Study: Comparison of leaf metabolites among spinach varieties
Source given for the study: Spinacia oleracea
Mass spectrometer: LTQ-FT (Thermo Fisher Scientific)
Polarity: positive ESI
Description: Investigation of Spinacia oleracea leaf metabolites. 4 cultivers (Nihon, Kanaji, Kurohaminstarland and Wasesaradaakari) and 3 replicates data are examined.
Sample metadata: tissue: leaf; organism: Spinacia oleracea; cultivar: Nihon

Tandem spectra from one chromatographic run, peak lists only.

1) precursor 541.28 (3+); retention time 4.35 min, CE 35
- 736.48,999
- 679.77,38
- 525.67,35
- 509.64,104
- 497.86,45
- 491.35,119

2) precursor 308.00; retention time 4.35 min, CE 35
- 280.00,999
- 265.90,500
- 245.01,95
- 244.05,819
- 209.20,100
- 208.16,79
- 202.02,286
- 180.22,37
- 175.10,84

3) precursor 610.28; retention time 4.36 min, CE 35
- 578.21,350
- 449.21,999
- 448.23,438
- 437.15,99
- 398.22,929
- 397.23,415
- 369.14,78
- 366.15,138
- 236.37,82
- 195.12,110

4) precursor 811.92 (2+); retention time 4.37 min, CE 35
- 1166.59,163
- 794.16,105
- 788.94,252
- 737.90,293
- 737.09,999
- 728.57,111
- 723.47,105
- 680.93,423
- 680.13,197
- 666.89,115

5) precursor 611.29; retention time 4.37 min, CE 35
- 579.42,267
- 578.78,142
- 450.17,999
- 449.21,605
- 448.31,200
- 438.21,106
- 399.20,820
- 398.23,602
- 397.21,365
- 195.13,123

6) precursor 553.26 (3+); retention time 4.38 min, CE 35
- 747.11,281
- 701.44,418
- 690.93,535
- 690.32,999
- 681.62,296
- 676.39,428
- 631.84,957
- 622.11,309
- 541.90,365
- 533.22,368

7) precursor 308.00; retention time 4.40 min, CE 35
- 279.98,999
- 265.96,383
- 245.15,131
- 244.08,915
- 209.09,108
- 208.10,77
- 202.04,291
- 180.17,39
- 175.10,93

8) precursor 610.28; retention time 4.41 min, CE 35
- 578.37,309
- 449.26,999
- 448.14,431
- 437.23,96
- 436.24,78
- 398.21,971
- 397.18,479
- 369.18,114
- 366.14,134
- 195.14,136

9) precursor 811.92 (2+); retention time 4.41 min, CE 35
- 1166.52,158
- 1165.55,109
- 794.05,129
- 788.79,193
- 737.44,999
- 736.68,318
- 723.53,128
- 680.95,472
- 680.19,234
- 666.69,127

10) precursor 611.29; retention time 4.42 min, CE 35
- 579.38,344
- 450.20,999
- 449.21,669
- 448.11,168
- 438.19,120
- 399.21,751
- 398.23,594
- 397.26,368
- 370.18,99
- 195.24,154

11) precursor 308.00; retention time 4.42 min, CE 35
- 280.00,999
- 265.99,486
- 245.09,113
- 244.05,831
- 209.20,74
- 208.16,76
- 202.06,263
- 180.15,31
- 174.98,83

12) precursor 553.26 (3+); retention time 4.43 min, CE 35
- 701.41,349
- 691.14,602
- 690.30,999
- 676.59,537
- 621.87,662
- 538.35,449
- 532.19,451
- 510.63,346
- 481.46,424
- 425.70,384

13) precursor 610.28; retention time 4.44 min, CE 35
- 578.19,434
- 449.15,999
- 448.21,465
- 437.17,136
- 436.19,93
- 398.24,995
- 397.17,464
- 369.27,95
- 366.26,136
- 195.22,173

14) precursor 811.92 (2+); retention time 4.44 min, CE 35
- 1166.52,152
- 1165.47,123
- 788.79,191
- 737.43,999
- 736.64,318
- 723.43,153
- 681.47,95
- 680.56,672
- 667.12,116
- 666.28,111

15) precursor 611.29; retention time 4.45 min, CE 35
- 579.29,469
- 450.18,999
- 449.21,894
- 448.18,211
- 438.12,140
- 437.14,145
- 399.21,876
- 398.21,707
- 397.20,354
- 195.11,148

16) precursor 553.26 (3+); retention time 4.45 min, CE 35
- 690.41,999
- 681.86,349
- 676.47,380
- 631.93,648
- 575.36,320
- 541.82,374
- 533.37,324
- 481.38,244
- 457.23,250
- 425.74,222

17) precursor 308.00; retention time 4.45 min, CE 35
- 279.97,999
- 265.95,473
- 245.15,122
- 244.07,849
- 209.12,87
- 208.11,66
- 202.06,270
- 180.19,33
- 175.11,76

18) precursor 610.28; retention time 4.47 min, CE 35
- 578.30,410
- 449.27,999
- 448.20,480
- 437.19,117
- 398.20,946
- 397.19,440
- 369.22,101
- 366.19,151
- 365.30,98
- 195.17,142

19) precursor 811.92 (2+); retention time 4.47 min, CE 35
- 1166.58,168
- 1165.61,99
- 794.09,113
- 788.98,259
- 737.43,999
- 736.67,360
- 723.62,86
- 680.94,465
- 680.14,222
- 666.68,165

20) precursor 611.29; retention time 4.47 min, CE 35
- 579.28,406
- 450.17,999
- 449.19,766
- 448.25,292
- 438.08,131
- 399.23,798
- 398.25,785
- 397.18,420
- 196.18,118
- 195.09,146

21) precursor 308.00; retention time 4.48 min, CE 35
- 279.97,999
- 265.94,489
- 245.19,135
- 244.10,892
- 209.04,92
- 208.10,68
- 202.03,307
- 180.16,35
- 175.14,84

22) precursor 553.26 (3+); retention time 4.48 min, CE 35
- 747.09,189
- 733.08,242
- 690.51,999
- 681.66,175
- 676.57,321
- 631.98,465
- 575.47,293
- 541.65,313
- 457.17,234
- 425.80,184

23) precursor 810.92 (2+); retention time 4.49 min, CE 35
- 1221.57,58
- 1165.57,111
- 1164.48,127
- 788.56,164
- 787.81,79
- 737.40,98
- 736.52,999
- 722.52,166
- 679.98,568
- 665.88,91

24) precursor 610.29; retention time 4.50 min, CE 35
- 578.17,351
- 449.15,952
- 448.18,464
- 437.10,133
- 398.22,999
- 397.19,426
- 369.14,81
- 366.23,113
- 236.20,66
- 195.12,130

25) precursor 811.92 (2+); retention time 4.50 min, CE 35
- 1166.54,146
- 1165.54,90
- 794.07,141
- 788.78,238
- 737.44,999
- 736.67,273
- 723.21,109
- 680.90,487
- 680.17,231
- 666.23,95

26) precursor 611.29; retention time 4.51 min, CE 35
- 579.30,478
- 450.19,999
- 449.19,637
- 448.33,281
- 399.23,826
- 398.20,751
- 397.19,362
- 366.23,111
- 196.15,108
- 195.02,120

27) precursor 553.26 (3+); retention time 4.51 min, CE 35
- 733.16,353
- 701.38,250
- 690.43,999
- 676.93,216
- 632.53,242
- 631.74,377
- 622.02,352
- 575.37,380
- 541.98,414
- 533.51,295

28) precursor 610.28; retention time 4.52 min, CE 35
- 578.27,363
- 449.28,999
- 448.18,566
- 437.19,113
- 436.32,102
- 398.22,931
- 397.20,592
- 369.15,106
- 366.23,132
- 195.17,150

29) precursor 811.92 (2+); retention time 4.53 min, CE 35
- 1166.50,139
- 1165.52,106
- 794.49,87
- 788.91,198
- 737.43,999
- 736.66,292
- 723.34,151
- 680.84,452
- 680.13,221
- 666.94,110

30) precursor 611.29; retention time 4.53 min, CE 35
- 579.28,378
- 450.25,999
- 449.20,723
- 448.18,185
- 438.19,122
- 399.33,869
- 398.22,687
- 397.17,313
- 367.24,108
- 195.17,124
